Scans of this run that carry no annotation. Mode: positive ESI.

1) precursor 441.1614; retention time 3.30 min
```text
58.9360/96
73.8860/49
87.0701/40
99.0070/999
100.0540/415
102.1360/34
109.1000/24
117.0161/87
130.0020/27
149.0830/33
175.0900/91
181.9600/72
182.8620/25
184.9770/24
212.8361/23
214.0340/25
223.2530/41
227.2790/24
230.0620/25
254.0310/23
257.0040/51
290.1731/56
297.9820/41
317.8380/24
326.2570/42
329.3971/47
337.0871/29
352.1910/114
353.0280/300
353.4360/132
395.8000/23
396.3970/22
400.3560/31
410.1701/41
423.8531/114
431.9420/23
```

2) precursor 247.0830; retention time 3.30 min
```text
54.9200/136
56.9940/257
58.9620/197
69.0380/234
72.9750/120
83.1201/241
95.0621/286
99.9600/259
106.9811/115
109.0471/279
110.0670/75
112.1060/120
114.9351/235
116.0210/229
118.8790/88
120.9711/281
122.9961/172
129.0710/109
130.9450/136
132.9380/156
135.0130/236
137.0561/118
142.0871/90
145.0070/237
147.1050/108
157.0051/99
161.1220/173
163.0300/480
175.0330/171
187.1400/92
189.1360/141
201.1660/115
218.8760/80
223.9970/999
228.8580/205
229.2220/267
```

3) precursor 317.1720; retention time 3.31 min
```text
57.0010/691
68.9660/712
80.9311/475
83.0460/439
94.9660/365
97.0810/619
105.0571/909
109.0480/420
119.1200/392
123.0640/499
131.0961/429
135.0720/365
138.9300/441
139.8731/656
141.1200/405
149.1770/297
151.8801/312
152.8190/408
155.0611/460
160.9911/566
175.1020/312
187.0151/398
203.0310/932
212.8171/344
217.0861/390
225.1371/333
229.2101/999
239.0881/418
243.1161/602
246.0841/315
253.2271/409
263.0080/433
281.0500/381
289.2330/626
299.1650/410
300.0850/380
```

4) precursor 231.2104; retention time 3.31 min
```text
55.0061/586
56.9640/166
67.0171/284
69.0161/301
79.0980/170
81.1020/523
85.0110/208
88.0321/216
93.0081/205
95.1081/497
96.9300/197
101.0811/186
104.9561/345
106.9810/299
109.0770/758
111.1060/156
115.8770/211
119.0970/230
121.0130/538
123.1130/224
131.1090/519
134.9890/322
141.0891/355
141.8670/195
142.9740/167
145.0230/265
149.1021/248
156.9900/360
157.9441/198
161.2001/323
171.1361/723
184.9920/999
186.9770/157
189.2420/164
203.0891/464
213.1091/803
```

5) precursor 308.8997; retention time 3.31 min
```text
57.0251/113
58.9141/999
69.0901/13
90.9890/37
94.9940/23
107.0210/42
108.9760/20
110.8670/14
117.0200/123
118.9500/25
121.0850/25
123.0421/296
129.0990/45
129.9250/13
131.0391/15
135.0221/45
137.0650/40
145.0451/19
151.0101/26
152.9621/15
161.1171/27
164.9211/24
166.9831/18
171.0441/18
175.1380/13
179.1391/14
188.9810/18
195.9930/13
212.9071/68
234.9250/15
245.2431/18
251.2100/40
253.1830/22
263.1460/27
281.0900/13
291.1050/57
```

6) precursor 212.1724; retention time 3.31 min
```text
54.9570/733
55.9831/241
57.0251/710
68.9590/527
70.0221/365
79.0670/255
81.0720/268
83.0181/999
85.0080/356
86.0821/287
89.0981/465
93.1090/664
97.0110/311
99.9530/351
105.0730/385
110.0940/243
111.1461/322
113.0750/216
123.0291/414
124.1451/338
127.9650/221
130.1310/262
133.1051/402
133.9760/286
135.1140/190
139.1280/446
149.0600/437
149.9200/215
152.0991/235
156.0240/764
166.2060/644
170.0630/593
176.1310/179
184.0281/745
195.1811/597
202.1401/883
```

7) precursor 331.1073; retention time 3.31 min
```text
54.9420/65
56.9370/50
67.0530/26
70.9650/22
72.9620/33
81.0840/38
83.1191/30
89.0850/24
90.9850/86
92.0400/37
93.0541/26
98.9560/999
100.9600/55
108.0380/300
109.0390/23
111.1130/30
116.9710/76
128.9671/30
138.9120/23
148.8640/24
150.0991/27
175.0080/72
176.8030/54
203.2391/33
215.0020/61
224.0480/30
228.8350/34
229.1590/24
238.1110/35
241.2230/52
258.8931/25
271.0611/41
277.0930/26
285.3350/27
302.9730/50
313.2120/53
```

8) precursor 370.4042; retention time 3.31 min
```text
56.8940/86
73.0600/137
81.0010/29
85.0171/42
87.0291/26
90.9860/76
97.1041/61
111.1451/65
120.9221/28
125.0741/35
126.8841/22
135.0140/25
149.0470/834
150.0320/488
165.0410/65
166.9710/624
167.9660/472
175.2180/33
180.9860/30
225.0230/40
226.0451/93
227.0320/48
245.9370/23
281.0350/114
281.8880/194
282.2410/145
284.1411/50
297.9830/49
298.3240/45
299.0240/315
300.0681/999
309.1870/40
324.0240/33
328.0820/211
342.3140/29
352.1190/30
```

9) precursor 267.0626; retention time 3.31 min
```text
55.0040/253
56.9791/999
67.0431/322
69.0550/501
71.0320/480
81.0810/282
83.0410/257
84.9410/707
93.0711/143
95.1250/603
97.0710/354
98.9240/473
107.0930/365
109.0750/274
111.0890/229
119.1370/190
121.1001/185
123.0151/339
125.1120/154
127.0760/229
131.1000/137
135.1290/374
137.0220/297
143.0060/145
149.0830/299
151.0950/265
155.0700/175
165.0880/181
166.8891/130
179.0970/141
196.8960/127
207.2390/225
209.1650/258
213.0820/163
220.9420/176
249.2070/561
```

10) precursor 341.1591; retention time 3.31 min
```text
56.9990/22
71.0971/11
72.9730/502
74.9920/14
80.9790/36
83.0710/11
95.1050/16
98.9690/999
105.1391/10
116.9881/12
123.0930/23
153.0271/10
155.1950/11
163.0231/13
165.0550/11
175.0251/13
187.0890/12
193.0361/14
224.7400/11
225.0990/11
245.3080/17
251.1010/11
262.9460/12
268.9230/24
305.1051/16
322.9980/10
324.9901/237
```

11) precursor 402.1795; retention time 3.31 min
```text
54.9160/35
81.1030/20
82.0520/18
91.0120/71
99.0441/999
100.0601/362
121.0730/17
128.9740/46
149.0680/131
149.8900/48
156.8801/38
167.0320/57
168.0670/38
171.0480/146
181.0780/14
185.0651/82
220.7980/29
221.1030/141
221.9830/248
225.0850/376
226.0460/363
226.9891/31
228.0780/57
237.8781/15
239.0690/273
240.0871/210
258.9431/22
261.0460/23
282.1211/18
295.1041/121
296.0270/330
299.2521/37
300.0431/161
312.7500/17
313.1920/18
314.1490/100
```

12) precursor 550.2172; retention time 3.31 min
```text
73.0360/170
91.1090/130
148.9670/298
166.9660/258
168.1120/387
168.9531/191
221.0780/493
222.0620/698
223.0350/557
224.0651/372
224.9421/548
226.0750/496
226.9480/450
227.2670/190
227.9030/351
238.9540/828
239.7701/350
240.2490/261
240.9740/999
242.0650/549
281.0480/153
282.8690/143
295.7521/168
297.0960/408
298.0690/284
299.1700/223
300.0811/240
301.0210/563
301.7530/125
302.1380/228
316.0791/184
356.2020/148
357.9070/186
370.9190/272
372.1430/572
413.3251/121
```

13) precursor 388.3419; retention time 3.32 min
```text
54.9731/41
56.9250/117
71.0740/128
73.0310/46
87.0811/29
89.0390/42
90.9720/78
101.1210/175
111.0301/475
129.1370/999
133.0270/28
146.9861/446
149.0381/38
166.9400/29
168.0800/47
197.1131/20
210.0310/32
219.0520/29
221.1181/25
223.1451/32
224.0070/32
225.2670/29
226.0030/32
227.0470/107
228.0641/87
239.8251/44
240.8660/33
241.2040/35
265.0261/23
269.0511/43
285.1440/40
298.0720/30
301.8770/20
315.9840/24
316.9991/56
355.0510/111
```

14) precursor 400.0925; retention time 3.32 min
```text
54.9391/228
56.9180/434
57.9500/156
70.8870/381
73.0161/178
74.0261/105
83.0750/208
88.0480/318
101.0140/220
101.9140/101
111.0150/153
112.0230/94
113.1410/77
129.0520/238
130.0160/203
140.8830/88
147.9570/98
152.9380/133
169.8171/89
180.9660/104
185.0040/82
198.9281/351
199.9260/305
208.1260/89
213.0080/507
213.9250/331
215.2291/125
240.8060/137
244.1250/87
256.0160/129
259.0141/999
267.1871/170
283.0610/77
311.2581/150
342.0590/101
360.2590/108
```

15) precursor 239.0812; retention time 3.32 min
```text
57.0060/300
58.8991/214
69.0790/80
71.0090/76
73.0381/327
81.0510/182
82.9580/51
85.0860/132
87.0021/63
89.1131/378
91.0280/788
97.0610/133
104.9850/506
109.1090/166
111.1010/91
113.0260/72
121.1190/138
123.0960/467
124.9970/97
133.0130/224
137.0530/153
149.1760/60
151.0120/76
155.0621/48
161.1180/64
163.0630/216
165.0360/129
167.0150/62
169.0121/55
179.2250/83
183.0860/75
193.0590/97
197.0890/89
203.0661/60
211.1080/97
221.1340/999
```

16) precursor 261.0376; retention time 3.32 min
```text
54.8920/166
57.0510/376
68.9050/157
71.0690/355
82.9830/222
84.9871/451
85.9430/222
89.0020/215
107.0381/672
110.9420/605
111.9981/409
112.9860/376
121.1350/326
124.0391/167
127.9641/200
135.1331/162
138.9601/153
145.0680/233
146.8840/159
149.1120/475
154.9400/420
156.9700/164
158.9301/536
159.9541/999
172.9560/422
187.0491/496
200.9940/156
202.9911/334
204.9571/320
215.8130/175
216.1801/348
217.2400/185
219.0631/552
231.9811/199
233.9271/211
243.0090/275
```

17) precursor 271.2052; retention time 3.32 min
```text
54.9050/662
56.9550/795
57.9350/155
68.9670/345
71.0530/506
81.1000/386
82.9180/150
84.9370/208
93.0791/217
97.0800/342
98.9930/340
101.0550/156
103.0670/217
107.0490/200
109.0641/405
121.0881/334
123.0731/470
125.0250/320
129.1011/139
142.1401/844
143.0780/160
145.0320/168
155.0470/164
158.0200/130
159.0381/305
172.9570/371
175.0501/141
179.0980/204
202.0390/151
214.9861/303
226.9430/138
229.0101/999
235.0480/228
243.0300/229
252.8970/466
253.2671/303
```

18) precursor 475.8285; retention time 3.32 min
```text
72.9631/115
91.0310/55
149.0341/541
167.0101/412
174.9770/10
210.2291/20
221.0740/609
223.1210/47
225.0090/825
227.0540/165
228.9751/19
239.0130/999
239.9291/22
242.8150/16
281.0600/132
281.8651/15
284.8300/31
285.1870/12
295.1251/877
295.7071/26
297.0491/12
297.7920/14
298.6740/87
299.0930/611
313.0750/142
314.8090/11
325.9921/10
355.1091/97
361.2951/10
368.7390/24
369.2050/664
370.1041/14
387.3370/17
399.7050/10
441.2161/13
457.9820/16
```

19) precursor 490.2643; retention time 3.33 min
```text
74.1020/91
91.0271/144
99.0290/999
119.8770/88
123.0790/129
129.0810/169
132.9040/165
136.0500/76
148.0641/166
169.1380/86
189.0140/81
221.0150/130
236.9691/78
258.0900/119
269.2750/136
272.8871/102
284.0730/125
299.8740/191
303.3150/103
305.2030/123
313.1840/186
321.2020/148
341.4030/95
343.0530/148
401.2770/118
402.0681/137
405.9820/124
418.8820/194
419.9110/330
420.2630/183
430.3940/108
446.2960/185
453.8500/92
462.2310/132
471.8130/211
472.2440/296
```

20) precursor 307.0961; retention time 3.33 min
```text
56.9941/146
58.9961/999
81.0411/14
83.1051/14
84.9880/14
89.0380/11
97.1030/18
101.0771/15
112.9881/15
117.0110/70
122.9140/122
133.0841/11
135.0131/17
137.1730/37
161.0391/25
163.0021/14
164.9330/34
202.9750/15
207.1131/24
211.0841/11
213.1790/37
233.1630/14
238.9291/15
245.0071/14
251.0460/14
264.8820/10
273.0831/37
291.1190/46
```

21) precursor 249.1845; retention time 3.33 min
```text
54.9230/204
57.0541/314
58.0391/301
58.8910/348
70.9761/170
78.9540/415
87.1220/237
88.0290/262
92.9420/129
95.0321/192
97.1140/123
99.0050/353
101.1291/907
104.9420/369
107.1290/104
119.0030/107
121.8810/142
130.0540/109
133.0441/193
147.9360/150
152.1340/270
160.0070/107
161.0370/202
161.9720/212
173.0020/140
175.8391/106
188.9810/159
192.9971/490
193.8981/416
204.1270/530
206.0431/142
207.9341/203
215.1190/133
223.7741/155
232.0840/999
232.8711/137
```

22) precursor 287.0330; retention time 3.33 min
```text
54.9790/256
56.9690/139
62.9670/195
64.9180/156
67.0711/86
69.0281/410
71.0570/110
73.0291/143
95.0641/116
97.1100/183
98.9840/999
109.0770/113
111.1291/545
112.9680/89
117.1080/86
121.0670/159
125.1030/184
146.8370/95
158.9731/84
160.9150/291
161.8201/358
163.0161/271
165.0101/97
171.0560/105
173.0100/81
175.0950/99
199.1021/84
202.9120/84
209.0810/114
213.0270/157
217.9340/176
220.1301/92
227.1681/122
243.1411/105
263.7270/86
269.1271/350
```

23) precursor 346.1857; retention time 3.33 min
```text
56.9220/104
69.0650/65
80.9570/55
83.0610/77
87.0410/160
93.0651/76
99.0090/999
107.9900/548
111.1300/132
115.0120/91
122.9500/98
148.8591/131
169.0221/95
172.8391/58
191.2121/87
192.7810/58
201.0050/116
221.1230/61
222.0950/308
223.0061/85
248.0040/65
255.0801/75
269.2220/55
271.2300/69
272.2331/57
273.9400/82
298.0460/78
299.9141/112
300.3690/68
304.2331/66
311.1710/164
312.0660/58
318.0840/310
327.9330/95
328.2340/119
346.1840/882
```

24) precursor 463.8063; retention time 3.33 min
```text
72.9691/187
73.8920/111
91.0390/189
197.0291/95
238.2350/72
266.8981/96
284.9160/87
301.2010/93
343.9301/261
359.0230/111
360.1590/328
360.8950/250
361.2070/141
362.0251/999
362.3611/151
378.1530/117
390.9980/143
392.8680/140
398.8610/108
401.1980/73
408.8371/518
409.7520/75
419.3110/114
426.0840/76
426.6610/256
427.0850/335
428.7380/107
429.0620/73
429.9540/82
431.8450/215
432.1760/424
432.7200/82
444.4620/136
445.7440/89
447.7640/85
448.2600/166
```

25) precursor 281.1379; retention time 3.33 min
```text
56.9911/881
68.9950/557
71.0050/238
73.0811/999
83.0180/342
85.1020/302
91.0030/406
93.0230/123
99.1150/123
109.0541/428
113.1090/164
119.1150/274
121.1420/147
123.1321/468
135.0381/298
137.1000/239
147.0490/146
149.0891/165
149.9980/433
151.0520/242
162.9540/175
164.9370/277
169.0341/180
175.0101/205
178.9230/164
189.0980/124
208.9181/123
225.2250/160
228.9471/193
245.0040/157
263.1641/122
264.7540/299
265.0650/435
266.8011/699
267.1210/724
268.8950/127
```

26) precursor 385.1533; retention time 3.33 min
```text
73.0730/240
91.0910/222
99.0350/131
149.0330/218
150.9930/57
161.9561/170
166.9810/147
168.9780/55
172.0960/157
188.9771/52
190.0830/78
218.0730/181
219.9691/61
221.1360/255
222.0230/58
223.0291/305
225.0821/534
226.0151/156
227.0440/999
235.0430/54
239.0401/360
241.0500/799
245.2620/88
246.0391/388
269.0771/110
280.7460/130
283.1560/67
284.1541/54
295.1530/71
297.1010/330
298.0890/158
298.8770/91
299.1790/86
301.0910/332
331.0900/61
369.1691/58
```

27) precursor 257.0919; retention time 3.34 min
```text
54.9700/348
56.9150/651
68.9830/300
70.9370/397
80.9380/176
82.9440/208
84.9780/237
90.9620/211
95.1060/370
97.1110/129
99.1071/121
105.0021/166
107.1110/213
108.0490/999
111.1000/231
121.1250/150
122.0590/258
126.9440/108
136.0340/559
137.1090/208
139.1470/160
140.1351/119
141.1430/282
142.1490/456
148.9841/127
151.0290/192
159.0150/131
161.0580/183
175.0321/130
183.0650/135
187.1590/121
199.0320/339
201.0700/118
211.0160/109
229.0140/258
238.9780/161
```

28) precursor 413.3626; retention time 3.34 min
```text
58.9860/174
69.0200/141
71.0260/411
85.0340/744
86.9361/317
101.0930/446
111.0611/841
129.0461/887
137.0950/304
146.9000/517
154.0060/248
171.0841/490
188.9810/513
194.0941/118
198.9581/182
205.1450/129
209.0951/131
211.1071/305
213.1180/356
226.9910/208
233.2821/124
237.2170/126
240.2221/137
241.1750/166
244.1900/191
269.2810/120
283.3310/126
301.1180/999
313.1220/235
335.0760/243
359.2030/213
370.4311/118
384.9061/247
395.0850/409
395.7200/158
396.6861/319
```

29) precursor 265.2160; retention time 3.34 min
```text
54.9210/315
56.9580/654
58.9140/394
67.0331/233
69.0340/449
70.9550/478
81.0360/383
83.0951/344
95.0880/959
97.0570/654
99.1191/231
107.0841/428
111.1520/226
122.9930/629
125.1121/447
133.0100/332
135.0560/463
137.0930/257
139.1041/237
147.1160/224
148.9911/999
153.0360/562
159.0031/334
161.1080/349
162.9841/337
164.9831/338
167.1170/250
176.9701/786
183.0330/233
201.1250/334
205.0870/442
209.1180/800
219.0701/540
222.8770/343
229.0171/241
247.1171/691
```

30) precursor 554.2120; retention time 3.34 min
```text
73.0840/168
148.9391/170
176.9880/81
205.0090/91
221.1150/385
222.1341/108
223.1100/999
224.9930/312
226.0941/152
226.9160/188
227.2210/101
228.1281/142
229.0190/282
239.1040/354
240.0781/349
240.9431/396
241.3060/207
269.2040/93
295.9980/85
297.0740/183
299.1301/300
300.2070/96
301.0291/424
302.0820/129
302.7630/133
303.1320/143
354.8880/590
355.2080/239
357.1500/130
371.0400/236
373.1131/466
404.9900/86
406.1471/81
431.8850/134
434.4871/90
511.1700/105
```

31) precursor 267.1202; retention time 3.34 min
```text
56.9120/999
66.9350/225
69.0100/307
71.0150/450
81.0580/668
83.0740/459
85.0160/594
95.0460/756
97.0390/420
99.0240/900
105.0860/288
107.1231/255
109.0040/597
119.0920/292
125.0210/231
131.1570/235
133.1361/475
134.9380/217
136.8761/297
147.0450/306
149.0130/450
151.1310/370
159.0521/222
165.0640/220
169.0450/265
189.0341/275
192.9941/311
202.9731/242
207.1230/224
220.8570/329
225.0520/304
231.0240/336
239.0551/304
244.1321/352
248.9290/483
249.2990/271
```

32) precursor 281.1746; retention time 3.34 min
```text
54.9220/84
57.0131/459
68.9940/378
70.9071/158
73.0350/627
80.9660/213
83.0571/172
90.9830/525
93.0270/108
95.0411/337
99.0131/124
100.9970/88
105.0651/109
109.0910/239
110.9850/178
120.9930/97
123.1370/147
125.1160/86
133.1560/90
135.0420/81
137.0650/103
149.0990/239
150.0371/210
150.9860/325
160.9681/107
163.0611/103
165.0560/112
175.0500/91
179.0881/99
221.0561/184
222.0181/91
225.0891/216
262.8451/79
265.1110/459
267.0140/999
271.0800/126
```

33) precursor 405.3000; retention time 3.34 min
```text
56.9771/475
70.9861/443
98.9800/116
100.0140/100
101.1270/123
120.8760/187
130.9190/115
148.9740/999
150.9840/125
153.1511/117
159.0091/154
162.9710/103
167.1040/158
168.9420/162
214.9970/108
221.9781/205
222.9960/209
224.1970/213
225.8890/165
226.2190/181
227.0801/645
228.0900/492
239.8580/102
241.0160/520
242.1350/127
275.0811/119
297.2490/140
298.1040/745
301.0721/102
302.2121/354
303.0110/140
307.0271/139
325.1481/110
345.2090/129
360.1251/215
364.2801/120
```

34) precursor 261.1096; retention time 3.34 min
```text
56.9891/635
69.0780/174
71.0580/216
80.9311/208
83.1061/268
85.1060/417
86.0880/273
95.0890/375
105.0261/268
108.9760/359
113.1160/208
126.9681/173
131.0970/175
135.0860/170
144.9290/170
146.8531/266
149.0190/253
151.0830/184
156.9450/444
158.8691/404
159.9680/999
161.1140/372
163.1301/280
166.0800/248
174.9180/335
179.1771/186
190.9970/191
201.0590/403
203.1461/193
215.2650/175
216.0631/440
217.2521/183
218.9811/481
220.2331/172
243.1190/557
243.9631/192
```

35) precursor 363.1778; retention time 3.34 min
```text
56.9840/351
81.0831/25
83.0000/29
90.9510/24
95.0830/30
99.0321/19
111.0790/28
123.1370/26
131.0291/15
144.8650/33
148.9471/999
151.0111/20
153.0220/18
162.8800/16
176.9561/19
179.0710/18
180.0391/17
202.1260/16
203.2090/31
222.0961/25
227.0720/26
233.1580/21
236.8040/16
243.0191/29
249.9220/15
251.1721/74
253.0700/20
261.9230/20
262.3000/17
274.8460/14
289.1211/22
303.2630/36
305.3130/15
309.3521/29
310.1750/22
319.2831/24
```

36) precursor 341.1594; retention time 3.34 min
```text
54.9860/85
57.0000/227
72.0820/56
73.0191/999
74.0220/386
82.9520/157
87.0180/68
90.9970/933
92.0410/300
99.1290/690
100.0690/266
123.1370/46
125.1540/50
140.0130/46
142.9180/133
153.0391/68
159.0210/55
160.9400/46
175.0760/52
183.0671/63
186.0031/51
196.8540/96
219.8811/49
243.0190/43
251.0520/64
259.9411/108
265.7970/53
271.8751/97
279.1070/56
281.9460/88
288.9680/76
300.1380/81
324.9580/73
325.7941/459
326.2341/326
334.7010/49
```

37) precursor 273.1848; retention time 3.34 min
```text
56.9460/999
69.0950/220
71.0510/343
82.1020/182
84.9540/323
88.0500/251
93.9880/205
95.0431/380
96.9350/335
99.0080/185
104.1120/253
106.9760/155
109.0500/335
111.1011/370
123.1260/229
125.1021/481
132.9181/221
142.0891/282
142.8920/466
148.8670/167
152.9610/521
157.0930/213
158.0141/181
166.2070/162
166.7970/191
177.0060/179
178.0991/147
178.8751/207
195.0431/177
200.1500/190
209.2590/219
212.0030/235
230.0461/503
237.2230/297
254.1160/753
255.2390/150
```

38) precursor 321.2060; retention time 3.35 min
```text
68.9931/65
71.0741/57
81.0470/150
85.0930/140
96.9260/58
98.9370/999
100.1220/96
108.8421/65
121.0800/222
122.9080/191
125.0590/78
127.1430/51
133.0881/91
134.9960/74
137.0660/57
149.0551/98
151.8991/87
162.9761/54
165.0610/61
171.1101/64
175.0730/82
176.9040/83
184.7890/149
187.0030/67
197.2390/83
208.9220/63
215.0120/52
219.1360/71
227.0280/267
245.1681/112
246.9431/151
257.2060/102
265.0990/52
285.1031/117
303.2570/344
304.3280/51
```

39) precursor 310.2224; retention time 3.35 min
```text
54.8981/54
57.0700/175
58.9151/757
59.9940/90
70.9871/89
80.9161/49
82.9511/44
93.0370/48
96.9001/72
101.0460/999
110.9381/78
116.9110/44
123.1360/151
140.1031/38
142.0060/44
148.0640/31
171.2000/24
171.8640/34
173.1611/36
177.1370/32
179.0141/33
181.0081/28
191.0390/26
198.0870/49
208.9220/32
214.0560/26
219.0190/37
224.8671/45
247.1081/31
250.1751/32
253.1900/36
264.1481/65
265.1530/196
274.9840/24
292.0580/59
292.9481/76
```

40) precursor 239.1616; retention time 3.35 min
```text
42.9500/117
54.9490/90
56.9480/164
57.9720/115
72.9011/320
73.9130/178
74.9930/88
84.0751/154
85.0740/300
86.1210/148
88.9711/414
91.0230/497
92.0581/238
96.0840/175
98.0621/113
98.9900/110
105.1090/164
106.0761/161
110.9660/141
112.0370/136
123.9670/95
126.1121/92
133.0311/165
138.9910/142
144.8560/90
147.1241/120
149.9880/158
158.0890/370
181.9270/92
183.8460/114
192.8380/167
194.0951/291
208.8440/88
212.0820/207
221.9330/999
222.2431/242
```

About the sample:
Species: Homo sapiens
Instrument: Orbitrap Eclipse
Study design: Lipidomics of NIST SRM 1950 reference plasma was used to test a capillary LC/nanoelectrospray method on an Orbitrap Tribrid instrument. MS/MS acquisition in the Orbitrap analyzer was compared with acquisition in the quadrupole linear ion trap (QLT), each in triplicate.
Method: MS/MS in quadrupole linear ion trap
Material: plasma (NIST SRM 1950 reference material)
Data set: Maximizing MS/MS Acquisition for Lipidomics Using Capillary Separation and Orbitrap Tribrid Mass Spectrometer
